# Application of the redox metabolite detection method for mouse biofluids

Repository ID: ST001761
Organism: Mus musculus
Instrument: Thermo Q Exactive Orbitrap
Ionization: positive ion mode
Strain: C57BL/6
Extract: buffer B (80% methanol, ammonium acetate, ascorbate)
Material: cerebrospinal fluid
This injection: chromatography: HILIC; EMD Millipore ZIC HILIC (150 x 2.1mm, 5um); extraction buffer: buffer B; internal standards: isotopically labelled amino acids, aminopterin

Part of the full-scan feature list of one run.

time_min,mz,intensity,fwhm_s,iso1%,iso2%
7.85,185.117,3.0e4,20,-,-
7.85,118.068,2.8e4,36,-,-
7.85,257.999,2.6e4,10,-,-
7.85,238.180,2.6e4,18,-,-
7.85,196.865,2.5e4,11,-,-
7.85,345.002,2.3e4,6,-,-
7.88,169.035,5.5e4,9,-,-
7.88,198.010,5.0e4,30,-,-
7.88,82.945,4.3e4,20,-,-
7.88,262.143,2.9e4,25,-,-
7.88,222.085,2.5e4,12,-,-
7.88,364.053,2.4e4,9,-,-
7.88,262.128,2.3e4,14,-,-
7.88,118.065,2.2e4,9,-,-
7.90,286.075,8.0e4,9,-,-
7.90,257.048,8.0e4,10,-,-
7.90,247.056,7.8e4,24,-,-
7.90,173.092,7.4e4,18,-,-
7.90,154.056,5.0e4,15,-,-
7.90,128.034,4.6e4,31,-,-
7.90,397.145,4.2e4,16,-,-
7.90,134.092,4.0e4,12,-,-
7.90,402.067,4.0e4,7,-,-
7.90,234.060,3.5e4,13,-,-
7.90,220.081,3.5e4,18,-,-
7.90,425.287,3.4e4,71,-,-
7.90,336.021,3.1e4,10,-,-
7.90,398.130,3.1e4,9,-,-
7.90,235.092,2.9e4,7,-,-
7.90,74.060,2.8e4,15,-,-
7.90,154.050,2.8e4,20,-,-
7.90,141.066,2.7e4,54,-,-
7.93,167.045,9.7e4,12,-,-
7.93,155.010,9.1e4,13,-,-
7.93,137.034,7.4e4,12,-,-
7.93,370.151,4.8e4,19,-,-
7.93,408.179,4.5e4,16,-,-
7.93,156.984,4.4e4,30,-,-
7.93,191.111,4.0e4,80,-,-
7.93,224.083,3.9e4,136,-,-
7.93,217.082,3.5e4,22,-,-
7.93,262.003,3.4e4,25,-,-
7.93,522.280,3.3e4,19,-,-
7.93,343.005,3.2e4,22,-,-
7.93,334.076,3.1e4,13,-,-
7.93,317.149,3.0e4,105,-,-
7.93,184.030,2.9e4,13,-,-
7.93,142.134,2.6e4,26,-,-
7.93,137.046,2.5e4,18,-,-
7.93,213.094,2.5e4,16,-,-
7.93,369.113,2.2e4,6,-,-
7.95,307.095,5.4e4,10,-,-
7.95,218.113,4.0e4,18,-,-
7.95,115.957,3.2e4,27,-,-
7.95,177.062,2.9e4,13,-,-
7.95,123.080,2.4e4,120,-,-
7.98,225.048,1.0e5,13,-,-
7.98,155.045,9.3e4,18,-,-
7.98,179.040,7.7e4,19,-,-
7.98,719.056,5.5e4,21,-,-
7.98,213.016,4.4e4,12,-,-
7.98,277.179,3.4e4,7,-,-
7.98,252.123,3.3e4,89,-,-
7.98,142.086,2.5e4,29,-,-
8.00,200.103,9.1e4,19,-,-
8.00,444.056,7.4e4,21,-,-
8.00,448.050,5.5e4,18,-,-
8.00,240.142,4.6e4,65,-,-
8.00,224.113,4.0e4,28,-,-
8.00,217.154,3.4e4,12,-,-
8.00,173.073,3.1e4,7,-,-
8.00,226.107,2.4e4,19,-,-
8.03,197.089,9.8e4,19,-,-
8.03,285.200,3.8e4,98,-,-
8.03,107.065,3.8e4,10,-,-
8.03,238.092,2.9e4,18,-,-
8.03,115.075,2.5e4,25,-,-
8.03,476.053,2.3e4,7,-,-
8.03,158.081,2.3e4,13,-,-
8.05,279.118,8.2e4,15,-,-
8.05,446.053,8.0e4,21,-,-
8.05,281.067,7.7e4,15,-,-
8.05,232.081,7.0e4,19,-,-
8.05,77.027,6.6e4,10,-,-
8.05,324.034,6.4e4,13,-,-
8.05,342.044,6.0e4,19,-,-
8.05,499.056,5.9e4,21,-,-
8.05,171.070,5.6e4,13,-,-
8.05,200.040,4.9e4,28,-,-
8.05,319.022,4.9e4,19,-,-
8.05,174.071,4.9e4,13,-,-
8.05,112.076,4.5e4,15,-,-
8.05,182.012,4.4e4,22,-,-
8.05,283.049,4.2e4,19,-,-
8.05,287.044,3.9e4,19,-,-
8.05,241.067,3.4e4,25,-,-
8.05,74.024,2.9e4,7,-,-
8.05,235.062,2.9e4,9,-,-
8.08,336.053,9.0e4,19,-,-
8.08,352.054,8.3e4,21,-,-
8.08,177.043,7.8e4,21,-,-
8.08,297.039,6.7e4,18,-,-
8.08,173.066,6.1e4,13,-,-
8.08,86.060,5.9e4,86,-,-
8.08,314.053,5.2e4,12,-,-
8.08,214.071,5.1e4,31,-,-
8.08,535.265,4.7e4,44,-,-
8.08,78.036,4.4e4,9,-,-
8.08,216.031,4.3e4,18,-,-
8.08,393.050,4.3e4,15,-,-
8.08,355.284,4.0e4,68,-,-
8.08,144.102,3.8e4,24,-,-
8.08,247.129,3.5e4,9,-,-
8.08,193.046,3.5e4,10,-,-
8.08,464.143,3.1e4,56,-,-
8.08,359.001,3.0e4,10,-,-
8.08,448.349,3.0e4,44,-,-
8.08,192.065,2.8e4,10,-,-
8.10,210.023,9.8e4,16,-,-
8.10,302.052,9.7e4,13,-,-
8.10,285.046,8.2e4,19,-,-
8.10,216.018,6.8e4,27,-,-
8.10,327.252,5.6e4,169,-,-
8.10,336.077,5.0e4,21,-,-
8.10,501.053,4.4e4,22,-,-
8.10,341.004,4.3e4,15,-,-
8.10,391.053,3.5e4,12,-,-
8.10,337.019,3.3e4,9,-,-
8.10,225.196,3.1e4,48,-,-
8.10,193.002,2.9e4,25,-,-
8.13,347.012,6.2e4,18,-,-
8.13,173.056,5.9e4,22,-,-
8.13,204.009,4.7e4,12,-,-
8.13,186.149,4.2e4,206,-,-
8.13,226.128,4.1e4,19,-,-
8.13,432.237,3.9e4,13,-,-
8.13,201.087,3.5e4,45,-,-
8.13,154.086,3.1e4,69,-,-
8.13,169.122,3.1e4,54,-,-
8.13,238.055,2.9e4,10,-,-
8.13,236.017,2.9e4,10,-,-
8.13,196.045,2.9e4,12,-,-
8.13,127.050,2.8e4,13,-,-
8.13,166.086,2.6e4,45,-,-
8.13,164.128,2.6e4,7,-,-
8.13,489.360,2.6e4,56,-,-
8.13,180.102,2.5e4,10,-,-
8.13,203.102,2.5e4,16,-,-
8.13,752.513,2.4e4,13,-,-
8.13,126.066,2.3e4,41,-,-
8.15,475.052,1.0e5,24,-,-
8.15,259.092,9.7e4,12,-,-
8.15,497.045,8.1e4,19,-,-
8.15,177.088,6.6e4,15,-,-
8.15,300.165,6.6e4,18,-,-
8.15,136.062,5.9e4,137,-,-
8.15,355.001,5.4e4,21,-,-
8.15,331.076,4.4e4,16,-,-
8.15,127.087,4.3e4,34,-,-
8.15,131.118,3.6e4,54,-,-
8.15,340.267,3.1e4,42,-,-
8.15,174.112,2.7e4,18,-,-
8.15,226.097,2.3e4,12,-,-
8.18,491.029,8.4e4,22,-,-
8.18,162.998,5.2e4,28,-,-
8.18,649.048,4.4e4,16,-,-
8.18,443.001,3.6e4,13,-,-
8.18,235.030,2.7e4,15,-,-
8.18,122.060,2.6e4,16,-,-
8.20,168.077,9.5e4,16,-,-
8.20,366.177,3.9e4,9,-,-
8.20,361.034,3.2e4,10,-,-
8.20,115.112,2.9e4,86,-,-
8.22,633.070,3.8e4,22,-,-
8.22,174.998,3.1e4,14,-,-
8.25,166.107,3.9e4,168,-,-
8.25,283.985,3.2e4,12,-,-
8.25,185.159,3.1e4,17,-,-
8.25,146.165,2.6e4,17,-,-
8.25,410.186,1.6e4,15,-,-
8.28,183.162,9.1e4,18,-,-
8.28,203.015,6.7e4,18,-,-
8.28,293.063,5.6e4,12,-,-
8.28,273.976,3.3e4,14,-,-
8.28,118.068,2.8e4,51,-,-
8.28,168.138,2.5e4,29,-,-
8.28,426.209,2.3e4,12,-,-
8.28,270.217,2.3e4,17,-,-
8.28,405.299,2.3e4,12,-,-
8.28,159.100,1.9e4,9,-,-
8.28,496.420,1.8e4,14,-,-
8.28,131.086,1.8e4,8,-,-
8.28,126.128,1.7e4,6,-,-
8.30,206.072,7.1e4,18,-,-
8.30,238.967,7.1e4,21,-,-
8.30,396.985,6.4e4,17,-,-
8.30,196.982,5.5e4,30,-,-
8.30,147.040,4.2e4,20,-,-
8.30,220.177,2.5e4,41,-,-
8.30,275.258,2.4e4,18,-,-
8.33,296.925,4.0e4,18,-,-
8.33,520.435,2.9e4,56,-,-
8.33,236.059,2.7e4,14,-,-
8.33,240.033,2.3e4,8,-,-
8.33,298.922,2.1e4,11,-,-
8.35,212.055,4.0e4,18,-,-
8.35,221.042,3.2e4,14,-,-
8.35,270.315,2.0e4,9,-,-
8.38,262.128,8.9e4,14,-,-
8.38,493.408,3.9e4,33,-,-
8.38,236.113,3.3e4,29,-,-
8.38,212.164,3.1e4,42,-,-
8.38,183.101,2.9e4,68,-,-
8.38,169.170,2.7e4,38,-,-
8.38,185.127,2.5e4,17,-,-
8.38,136.076,2.0e4,8,-,-
8.40,252.159,4.4e4,78,-,-
8.40,164.128,2.6e4,18,-,-
8.40,214.253,2.2e4,11,-,-
8.40,305.303,2.1e4,21,-,-
8.43,122.060,2.2e4,9,-,-
8.43,665.465,2.0e4,12,-,-
8.45,100.024,2.7e4,38,-,-
8.45,471.105,1.9e4,8,-,-
8.48,139.018,8.0e4,54,-,-
8.48,314.084,3.8e4,12,-,-
8.48,135.080,3.2e4,173,-,-
8.48,314.146,3.1e4,26,-,-
8.48,185.117,2.9e4,36,-,-
8.48,752.513,2.5e4,9,-,-
8.50,233.063,1.0e5,24,-,-
8.50,186.160,6.4e4,92,-,-
8.50,192.167,4.2e4,132,-,-
8.50,414.005,3.7e4,12,-,-
8.50,174.087,3.2e4,12,-,-
8.50,216.050,2.9e4,15,-,-
8.50,173.092,2.4e4,14,-,-
8.50,277.179,2.3e4,30,-,-
8.50,273.253,2.2e4,21,-,-
8.50,100.039,1.8e4,23,-,-
8.50,118.123,1.8e4,12,-,-
8.53,225.048,6.9e4,15,-,-
8.53,178.131,3.1e4,45,-,-
8.53,685.201,2.4e4,42,-,-
8.53,241.129,2.2e4,11,-,-
8.55,223.081,2.5e4,18,-,-
8.55,109.101,2.4e4,26,-,-
8.55,208.191,2.4e4,12,-,-
8.55,355.054,2.3e4,24,-,-
8.55,91.054,2.2e4,23,-,-
8.58,279.047,4.9e4,26,-,-
8.58,186.185,3.7e4,54,-,-
8.58,326.377,3.2e4,8,-,-
8.58,306.299,2.9e4,27,-,-
8.58,125.096,2.6e4,33,-,-
8.58,319.283,2.0e4,18,-,-
8.58,193.159,2.0e4,18,-,-
8.58,388.393,1.8e4,18,-,-
8.60,167.081,3.2e4,161,-,-
8.60,339.077,2.4e4,14,-,-
8.60,157.122,2.3e4,23,-,-
8.63,191.102,9.0e4,14,-,-
8.63,355.171,3.2e4,11,-,-
8.63,412.035,3.2e4,8,-,-
8.63,396.051,3.0e4,30,-,-
8.63,139.075,2.8e4,29,-,-
8.63,348.069,2.7e4,9,-,-
8.63,169.086,2.4e4,12,-,-
8.63,166.046,2.3e4,26,-,-
8.65,143.040,3.9e4,48,-,-
8.65,247.140,2.5e4,8,-,-
8.65,251.070,2.3e4,14,-,-
8.68,463.146,5.9e4,32,-,-
8.68,203.044,4.5e4,12,-,-
8.70,499.204,3.2e4,21,-,-
8.70,156.069,3.0e4,15,-,-
8.70,169.040,2.9e4,15,-,-
8.70,124.073,2.7e4,14,-,-
8.70,162.099,2.5e4,114,-,-
8.73,164.029,7.8e4,18,-,-
8.73,275.087,6.4e4,27,-,-
8.73,78.067,6.2e4,15,-,-
8.73,522.384,5.2e4,30,-,-
8.73,339.131,2.8e4,18,-,-
8.73,234.149,2.7e4,18,-,-
8.73,489.360,1.8e4,11,-,-
8.75,202.068,8.8e4,39,-,-
8.75,203.044,8.0e4,17,-,-
8.75,107.065,6.0e4,15,-,-
8.75,156.070,5.7e4,17,-,-
8.75,217.068,4.8e4,17,-,-
8.75,159.014,4.0e4,15,-,-
8.75,406.131,4.0e4,42,-,-
8.75,176.092,3.7e4,12,-,-
8.75,297.069,3.2e4,18,-,-
8.75,230.998,3.1e4,6,-,-
8.75,117.082,2.1e4,12,-,-
8.75,196.126,2.0e4,8,-,-
8.78,156.083,5.8e4,15,-,-
8.78,167.092,4.4e4,18,-,-
8.78,209.052,2.6e4,11,-,-
8.80,406.985,2.5e4,33,-,-
8.80,122.060,2.3e4,15,-,-
8.83,165.001,6.1e4,32,-,-
8.83,138.091,2.9e4,44,-,-
8.83,759.219,2.5e4,30,-,-
8.85,157.074,1.0e5,18,-,-
8.85,132.068,9.8e4,15,-,-
8.85,106.086,8.9e4,27,-,-
8.85,213.048,6.8e4,23,-,-
8.85,186.066,6.5e4,12,-,-
8.85,180.978,6.3e4,36,-,-
8.85,184.045,6.3e4,23,-,-
8.85,154.134,6.2e4,83,-,-
8.85,549.412,5.8e4,29,-,-
8.85,214.032,5.6e4,38,-,-
8.85,117.076,5.2e4,17,-,-
8.85,399.080,5.1e4,23,-,-
8.85,419.079,4.7e4,18,-,-
8.85,158.081,4.4e4,30,-,-
8.85,216.066,4.2e4,27,-,-
8.85,149.060,3.9e4,59,-,-
8.85,457.157,3.8e4,36,-,-
8.85,200.040,3.6e4,11,-,-
8.85,186.073,2.7e4,8,-,-
8.85,537.355,2.7e4,32,-,-
8.85,329.159,2.7e4,14,-,-
8.85,198.124,2.7e4,15,-,-
8.85,222.005,2.6e4,20,-,-
8.85,361.221,2.2e4,14,-,-
8.85,417.238,2.0e4,11,-,-
8.85,221.074,1.9e4,14,-,-
8.88,232.042,7.2e4,36,-,-
8.88,557.246,6.8e4,36,-,-
8.88,414.177,6.1e4,20,-,-
8.88,335.094,5.8e4,18,-,-
8.88,316.188,5.2e4,23,-,-
8.88,143.019,4.5e4,26,-,-
8.88,494.352,4.2e4,32,-,-
8.88,413.265,4.2e4,27,-,-
8.88,194.033,3.6e4,14,-,-
8.88,413.083,3.5e4,12,-,-
8.88,146.165,3.4e4,23,-,-
8.88,360.977,3.1e4,15,-,-
8.88,168.123,3.1e4,57,-,-
8.90,193.094,7.0e4,26,-,-
8.90,165.080,5.7e4,20,-,-
8.90,280.091,5.7e4,14,-,-
8.90,181.028,5.5e4,36,-,-
8.90,301.074,5.0e4,36,-,-
8.90,358.979,4.9e4,130,-,-
8.90,203.223,4.7e4,36,-,-
8.90,167.107,4.5e4,115,-,-
8.90,280.043,4.1e4,32,-,-
8.90,312.952,4.0e4,27,-,-
8.90,219.017,3.5e4,24,-,-
8.90,158.996,3.3e4,11,-,-
8.90,476.321,3.2e4,54,-,-
8.90,437.054,3.0e4,21,-,-
8.90,239.016,2.9e4,8,-,-
8.90,224.083,2.8e4,15,-,-
8.90,477.397,2.4e4,12,-,-
8.90,270.315,2.3e4,15,-,-
8.90,279.180,2.3e4,33,-,-
8.93,132.066,9.0e4,21,-,-
8.93,144.065,7.3e4,30,-,-
8.93,124.024,5.3e4,36,-,-
8.93,403.014,5.2e4,20,-,-
8.93,221.063,5.2e4,29,-,-
8.93,142.035,4.6e4,39,-,-
8.93,122.096,4.4e4,27,-,-
8.93,203.041,3.6e4,26,-,-
8.93,332.999,3.3e4,50,-,-
8.93,109.101,2.5e4,17,-,-
8.93,193.159,2.4e4,11,-,-
8.93,203.143,2.3e4,14,-,-
8.95,132.087,5.5e4,12,-,-
8.95,339.059,4.7e4,21,-,-
8.95,296.020,4.6e4,27,-,-
8.98,435.057,8.7e4,26,-,-
8.98,263.146,7.9e4,14,-,-
8.98,140.002,7.5e4,36,-,-
8.98,253.964,7.4e4,21,-,-
8.98,280.104,3.5e4,57,-,-
8.98,168.138,2.8e4,20,-,-
8.98,211.180,2.7e4,20,-,-
9.00,495.074,1.0e5,13,-,-
9.00,323.000,7.0e4,15,-,-
9.00,469.078,6.3e4,16,-,-
9.00,494.078,5.5e4,17,-,-
9.00,219.995,4.5e4,9,-,-
9.00,170.129,4.5e4,35,-,-
9.00,385.149,4.0e4,21,-,-
9.00,191.102,3.9e4,8,-,-
9.00,72.056,3.8e4,14,-,-
9.00,151.112,3.6e4,11,-,-
9.00,387.070,3.5e4,6,-,-
9.00,409.111,3.1e4,11,-,-
9.00,115.050,2.9e4,14,-,-
9.00,91.054,2.6e4,12,-,-
